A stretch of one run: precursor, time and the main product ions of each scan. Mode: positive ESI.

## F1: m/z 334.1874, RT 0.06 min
79.056 5
95.134 10
97.036 44
99.019 19
101.030 49
109.145 16
111.120 13
113.079 29
114.999 31
123.156 15
125.080 7
131.038 11
139.120 9
141.126 13
149.063 24
151.058 5
153.116 5
155.162 9
157.097 8
167.017 19
169.074 31
171.115 36
181.085 5
183.185 7
204.161 11
243.238 5
247.233 5
249.158 6
257.077 20
267.136 9
271.261 9
274.218 7
289.202 6
299.051 24
316.195 39
317.158 100

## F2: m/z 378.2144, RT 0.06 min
97.065 92
99.044 100
113.060 54
123.081 55
137.097 41
141.091 55
177.058 37
179.098 40
187.970 34
203.121 36
360.224 36
375.717 40

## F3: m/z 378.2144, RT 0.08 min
97.003 29
99.080 51
101.048 11
109.140 7
111.107 9
113.103 16
115.084 23
123.095 17
136.984 7
139.184 7
141.166 9
157.133 22
158.953 6
165.018 8
168.992 16
171.069 6
181.174 9
183.181 9
203.129 6
220.148 5
223.098 8
225.052 7
240.888 8
248.100 15
293.204 8
304.698 6
315.236 12
318.128 9
319.148 12
320.175 10
332.387 7
335.104 8
342.086 12
343.152 27
360.246 78
361.186 100

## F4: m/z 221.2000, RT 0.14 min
96.099 1
113.122 3
121.147 1
133.128 2
146.080 1
147.116 3
161.160 5
163.201 12
165.187 4
175.178 9
177.199 3
179.196 4
185.109 2
193.168 6
203.161 52
204.146 5
221.202 100

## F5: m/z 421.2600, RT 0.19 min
123.100 6
151.128 4
157.121 4
169.157 4
181.095 4
205.154 5
223.087 3
233.253 9
239.171 4
253.105 9
271.112 5
277.046 4
283.112 3
285.325 5
291.157 9
295.117 4
301.173 5
307.150 9
317.279 4
321.234 5
323.174 4
333.127 13
344.965 8
349.169 4
359.344 12
361.156 33
363.283 14
370.199 4
375.291 5
377.193 16
378.124 5
385.096 6
386.216 5
393.306 3
403.199 100
404.285 31

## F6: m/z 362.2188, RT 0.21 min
95.102 3
97.122 10
99.063 9
101.104 6
111.102 4
113.127 4
115.044 4
123.016 7
131.000 2
141.054 3
145.079 2
153.125 2
157.153 9
171.178 2
215.184 2
227.219 2
232.231 4
261.291 2
275.094 3
277.133 5
284.189 3
285.082 4
295.211 2
299.142 7
302.366 6
303.107 3
313.152 2
317.196 5
319.159 6
320.186 2
321.071 2
327.184 13
334.217 3
344.252 18
345.146 100

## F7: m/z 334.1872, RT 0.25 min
85.115 5
97.052 39
99.137 17
109.104 18
111.086 12
113.035 21
115.143 30
123.117 19
131.097 9
135.073 3
141.125 8
149.099 21
155.040 11
157.132 12
159.113 3
167.203 22
169.179 26
171.175 27
173.120 4
183.226 4
187.029 5
195.237 4
204.137 11
243.156 5
248.916 3
257.261 10
259.035 3
267.184 7
270.211 4
271.162 9
274.205 6
289.218 5
291.221 4
299.209 20
316.237 23
317.149 100

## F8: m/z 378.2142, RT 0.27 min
97.065 100
99.044 77
101.060 57
111.043 34
112.015 41
113.060 39
133.884 34
141.091 44
142.101 43
145.991 39
192.975 36
255.243 28
339.812 34
341.085 35
360.110 61
360.199 33

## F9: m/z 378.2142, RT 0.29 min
97.126 13
101.138 3
103.137 2
111.133 4
113.077 7
115.127 8
123.110 15
137.113 5
141.129 4
149.166 2
151.185 2
155.137 2
157.152 7
171.185 4
177.103 3
190.964 2
213.046 3
234.162 3
248.222 5
249.792 2
289.220 2
290.008 3
291.293 3
293.054 5
301.166 4
315.097 10
318.223 12
320.361 3
321.240 3
327.287 4
334.064 2
342.401 5
343.205 7
360.256 34
361.208 32
378.217 100

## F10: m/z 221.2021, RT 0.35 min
109.141 3
119.064 2
147.159 2
151.153 2
161.186 15
163.209 14
165.209 5
175.175 16
177.183 3
179.173 12
193.126 11
203.141 100

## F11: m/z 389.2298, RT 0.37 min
123.084 5
182.987 8
191.164 4
213.133 5
229.172 6
241.136 6
255.145 8
257.080 7
259.152 7
263.290 6
269.191 6
285.242 11
292.783 5
298.303 5
300.674 7
301.295 4
304.083 6
305.335 4
313.228 7
315.329 6
317.103 5
327.293 5
329.152 22
331.197 24
333.248 4
343.301 6
345.334 11
346.421 4
347.142 5
353.294 9
354.242 12
355.344 6
357.121 4
361.106 4
371.192 100
372.285 95

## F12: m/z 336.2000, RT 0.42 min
97.136 8
101.115 11
113.095 9
123.117 24
129.024 4
131.145 5
138.141 8
139.128 5
155.122 8
157.194 4
168.881 8
171.008 11
181.009 4
189.167 6
194.069 4
195.196 4
201.113 4
206.240 4
222.262 4
248.258 5
251.057 11
258.210 6
260.863 6
262.292 4
269.139 5
274.155 4
276.162 9
277.248 18
278.258 11
279.147 4
292.301 7
300.155 15
301.113 29
308.262 5
318.325 73
319.192 100

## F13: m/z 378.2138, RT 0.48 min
95.051 23
96.064 24
97.065 48
99.044 100
101.060 41
111.081 27
115.076 46
125.938 19
159.208 21
194.067 21
302.141 24
330.857 22
348.084 24

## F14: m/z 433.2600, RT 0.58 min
127.158 10
137.042 10
141.178 9
209.076 8
211.050 9
212.882 10
255.067 8
267.277 8
271.150 6
275.280 8
285.159 7
289.206 18
301.118 11
303.224 9
311.163 9
313.181 15
321.016 46
322.928 12
329.176 8
335.145 10
345.134 27
349.075 6
359.146 21
373.148 41
375.261 11
387.377 17
389.258 21
391.310 7
392.243 5
397.092 17
398.189 9
399.475 6
400.983 7
403.044 6
415.161 100
416.283 84

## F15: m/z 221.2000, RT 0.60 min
99.119 2
111.128 3
121.136 2
133.140 5
136.044 6
147.123 6
151.071 4
161.121 23
163.158 15
165.046 4
175.129 36
177.164 4
179.183 18
185.103 3
193.194 10
203.099 100
204.140 6

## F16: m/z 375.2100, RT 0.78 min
153.111 5
169.161 5
177.076 6
191.180 4
194.989 5
199.121 8
215.188 5
219.083 7
235.045 5
243.124 11
249.198 6
255.159 10
265.204 6
271.269 15
273.080 10
287.161 12
288.057 10
290.123 5
293.283 5
298.246 5
300.102 5
301.208 6
314.916 36
315.904 12
317.056 25
318.103 9
319.165 23
329.306 18
329.953 6
331.164 29
333.320 12
339.211 13
340.351 9
357.193 100
358.273 45
359.159 10

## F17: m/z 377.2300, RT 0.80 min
95.121 4
99.133 4
123.095 8
165.202 6
169.089 5
207.088 5
209.201 7
225.257 4
239.135 5
248.268 4
259.102 5
261.260 5
263.114 5
271.314 5
273.074 5
277.260 7
279.075 7
289.293 15
293.130 4
295.114 17
302.995 5
314.291 6
315.214 7
317.014 31
317.895 7
319.158 14
331.361 7
332.327 5
333.215 11
335.282 8
341.332 11
342.168 15
349.234 8
359.205 100
360.215 24
361.010 6

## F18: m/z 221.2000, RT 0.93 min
111.148 4
123.166 5
125.140 4
133.139 4
136.173 4
147.096 11
149.165 3
151.092 7
161.138 21
165.136 6
175.134 23
177.186 5
189.099 5
193.180 9
203.106 100
204.095 3

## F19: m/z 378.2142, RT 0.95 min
97.065 87
99.044 100
113.059 40
115.076 50
123.082 38
200.075 28
223.181 36
309.729 26
324.248 36
336.890 35
360.123 34
360.215 34

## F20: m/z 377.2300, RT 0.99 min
99.060 8
123.018 6
139.145 3
147.141 3
157.116 6
158.080 6
187.070 6
193.136 5
229.158 6
237.157 3
242.254 3
261.169 7
263.026 5
271.104 4
273.076 5
275.316 4
277.153 3
279.107 4
281.261 4
289.110 11
293.078 5
313.204 4
315.252 5
317.087 22
318.654 10
329.222 4
331.281 7
332.228 4
333.163 12
335.265 9
341.365 10
342.249 20
345.338 3
349.326 5
359.207 100
360.178 32

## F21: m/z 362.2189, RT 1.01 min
95.115 4
97.116 9
99.078 11
101.123 4
109.054 4
111.108 6
113.124 13
115.115 4
123.148 5
139.093 3
141.096 5
157.015 7
169.069 3
181.139 3
215.030 5
232.265 6
237.297 2
243.216 3
251.173 3
255.029 3
257.091 3
260.951 2
270.322 3
275.157 4
277.222 3
285.221 6
299.149 5
302.226 7
303.207 4
317.149 5
318.199 4
326.332 4
327.155 20
334.218 3
344.111 20
345.204 100

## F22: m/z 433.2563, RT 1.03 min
123.158 9
211.082 12
213.093 7
255.117 7
271.097 9
275.181 27
277.152 6
279.180 5
289.052 10
303.116 11
307.238 7
313.171 13
318.979 10
320.980 34
322.907 23
329.068 6
335.135 11
337.226 5
345.199 26
347.087 5
356.374 6
371.299 8
373.123 25
375.172 11
382.277 7
385.089 7
387.329 19
388.154 5
389.167 22
392.351 5
395.136 5
397.341 15
398.215 13
401.317 7
415.232 100
416.294 81

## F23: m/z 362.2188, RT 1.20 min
97.091 9
99.012 15
110.998 7
113.145 7
115.088 5
137.088 3
139.134 3
141.109 3
156.980 12
169.131 3
175.071 2
177.161 2
231.822 5
255.253 3
271.230 3
277.096 3
282.180 3
285.238 3
288.215 2
295.191 2
299.176 3
301.263 2
302.125 7
303.129 8
304.203 3
305.025 3
311.053 4
317.183 5
318.331 3
319.058 5
320.179 3
326.175 4
327.191 16
344.242 19
345.148 100
345.998 2

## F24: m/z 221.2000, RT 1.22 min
111.116 4
112.980 8
121.098 3
147.131 7
150.027 3
159.089 3
161.179 26
163.167 12
164.165 4
165.027 3
175.148 35
179.137 17
193.220 9
203.103 100

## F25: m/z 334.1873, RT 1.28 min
69.050 4
95.110 4
97.059 35
101.073 32
109.054 20
111.090 18
113.075 17
115.048 25
123.111 10
131.118 12
139.023 9
141.089 10
149.102 23
155.165 5
165.144 3
167.139 17
169.178 25
171.141 35
173.130 3
181.104 4
183.192 4
187.122 6
204.131 17
225.147 7
228.916 3
237.100 3
241.188 4
243.110 6
257.181 6
271.217 6
274.129 5
291.191 6
299.237 16
302.276 3
316.108 18
317.096 100

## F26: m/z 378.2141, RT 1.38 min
97.129 29
99.008 29
111.098 14
113.103 13
120.972 8
123.145 16
125.047 7
137.134 9
139.087 10
141.159 18
157.142 22
217.087 8
219.154 8
225.220 6
229.273 13
231.129 15
239.262 7
246.228 5
248.232 29
289.265 9
293.108 9
295.075 11
301.251 11
311.284 6
315.151 9
318.275 24
320.016 11
331.394 7
332.323 5
334.871 5
337.318 7
342.221 15
343.251 23
346.092 6
360.258 100
361.265 94

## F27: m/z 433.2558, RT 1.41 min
172.054 5
197.091 9
211.082 8
225.124 6
227.142 5
273.237 4
275.251 16
289.214 16
301.113 6
303.213 13
307.298 6
313.303 14
317.329 5
319.126 7
321.021 25
322.887 22
329.177 7
331.264 5
335.122 6
343.077 4
345.275 19
351.420 5
359.319 13
361.236 11
370.257 7
371.151 6
373.141 28
374.138 6
375.213 15
387.321 14
389.202 18
391.076 8
397.205 24
398.241 20
415.245 100
416.179 72

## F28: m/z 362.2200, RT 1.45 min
95.083 4
97.078 15
99.075 13
101.052 9
113.141 16
115.081 4
123.051 7
127.040 3
139.150 3
141.169 3
153.123 2
157.180 8
169.116 3
193.156 2
201.248 3
227.193 2
232.211 5
245.244 3
255.125 2
274.229 3
277.214 3
281.219 3
287.203 2
295.288 4
299.172 3
300.172 2
301.132 3
302.135 9
303.123 4
317.126 4
318.067 4
319.142 5
327.187 18
344.292 23
345.150 100
346.353 2

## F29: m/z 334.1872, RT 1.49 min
95.120 6
97.033 39
99.090 22
101.032 46
109.088 26
111.115 17
113.009 28
115.064 35
125.105 8
127.023 9
131.060 13
139.071 7
141.078 11
149.159 25
153.175 6
155.116 11
157.008 12
165.102 6
167.078 21
169.180 27
171.065 39
181.060 6
187.002 7
204.208 11
225.076 5
243.146 7
257.225 8
267.224 7
271.199 10
274.120 10
275.062 5
281.042 5
290.263 5
299.087 18
316.251 35
317.138 100

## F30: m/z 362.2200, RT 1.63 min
99.121 13
111.043 2
113.063 12
123.082 4
138.994 5
157.108 10
169.091 4
171.080 3
181.121 3
183.209 3
189.219 2
197.061 2
215.219 2
232.206 4
267.116 2
270.889 2
275.210 2
277.065 3
283.296 3
285.135 4
287.059 2
301.271 5
302.255 7
303.103 4
317.118 3
318.154 3
319.154 4
321.062 2
327.132 12
345.172 100

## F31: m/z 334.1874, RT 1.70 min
92.974 5
101.051 39
109.145 13
113.044 25
115.016 35
121.075 4
123.137 13
124.942 10
129.155 5
131.108 9
139.073 8
141.115 7
149.048 19
153.057 4
157.129 14
167.095 30
169.157 26
171.127 30
181.177 4
185.104 5
187.122 5
202.838 4
204.173 10
227.123 5
239.138 5
257.176 9
267.250 9
271.238 5
274.097 9
275.177 9
289.152 5
298.223 6
299.201 22
315.383 7
316.264 28
317.137 100

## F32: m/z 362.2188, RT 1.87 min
97.064 12
99.076 11
101.075 6
111.123 4
113.100 9
115.134 6
123.066 6
125.155 5
127.121 3
139.134 3
141.113 4
157.064 10
169.147 3
181.173 3
183.019 2
211.165 3
215.131 3
232.246 6
270.789 4
277.312 3
281.050 3
285.168 4
288.174 2
295.328 3
299.176 10
302.119 7
303.214 10
304.125 2
317.279 6
318.125 5
319.162 3
320.167 2
327.227 21
344.151 20
345.140 100
362.222 23

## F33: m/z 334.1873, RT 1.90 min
97.113 34
99.071 18
109.044 17
111.050 16
113.093 28
115.030 26
125.112 4
129.091 6
131.097 10
139.112 7
141.129 11
149.124 28
155.060 9
157.122 13
167.102 16
169.098 40
171.033 41
173.063 7
181.202 5
183.216 8
187.113 7
189.187 4
204.208 11
211.116 4
227.058 4
243.063 6
247.088 5
257.137 17
267.085 8
271.197 10
274.219 11
275.142 4
285.140 4
299.149 26
316.161 30
317.122 100

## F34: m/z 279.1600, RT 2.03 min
109.122 4
121.139 2
139.132 3
143.000 2
147.054 3
149.038 25
165.187 3
181.150 2
183.199 3
191.176 5
205.039 100
215.185 2
217.189 2
219.154 9
221.092 10
223.187 4
233.252 13
235.184 3
237.282 3
243.249 16
247.262 2
251.161 3
261.179 63
262.222 5
279.164 72

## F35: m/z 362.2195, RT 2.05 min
97.092 6
99.086 14
101.109 6
109.120 3
113.153 7
115.091 9
123.085 4
139.062 2
141.110 2
149.145 2
153.149 3
157.133 12
169.056 3
179.196 3
215.204 2
227.184 3
235.282 3
246.929 3
258.747 3
271.133 4
277.038 2
285.134 5
295.191 2
299.252 4
302.332 9
303.249 3
305.230 3
317.203 3
319.080 6
327.210 20
337.202 2
339.757 12
344.179 20
345.128 100
345.960 2
354.257 5

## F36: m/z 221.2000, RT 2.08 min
111.133 5
123.075 8
125.069 7
133.125 5
137.111 6
147.112 4
151.144 2
162.200 3
163.126 17
165.140 5
175.156 33
175.879 3
177.060 12
179.161 17
179.996 5
193.187 13
203.092 100
204.176 9
206.231 2

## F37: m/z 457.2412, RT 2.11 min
123.136 8
137.076 7
162.965 4
325.255 6
327.180 4
337.202 14
353.185 8
355.134 4
357.038 4
359.024 12
369.270 4
377.239 5
379.212 4
381.323 4
383.265 9
394.374 4
395.178 7
397.107 4
398.894 11
404.281 4
411.361 5
413.127 7
413.972 5
417.014 3
421.152 8
424.367 5
425.191 4
438.030 5
439.174 81
440.239 34
446.149 4
448.448 100
449.330 10
451.403 28
452.084 8
455.323 4

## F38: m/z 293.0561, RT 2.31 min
97.005 100
101.060 20
102.092 3
117.010 10
119.071 34
123.117 3
137.081 5
147.021 9
149.037 23
155.034 2
165.032 12
167.047 26
183.042 4
193.139 2
197.058 97
202.109 6
213.009 4
215.069 92
229.004 4
243.019 26

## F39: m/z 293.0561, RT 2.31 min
197.063 37
215.049 93
243.015 14
260.993 100
275.025 59

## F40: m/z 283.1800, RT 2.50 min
133.086 100
151.097 2
177.113 25
195.123 7
239.150 7
283.176 32

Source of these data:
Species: Homo sapiens
MS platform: LTQ Velos ETD
Sample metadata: clinical group: reference population, no known metabolic disease; method: LC-MS/MS lipidomics, positive mode; material: cerebrospinal fluid
Project: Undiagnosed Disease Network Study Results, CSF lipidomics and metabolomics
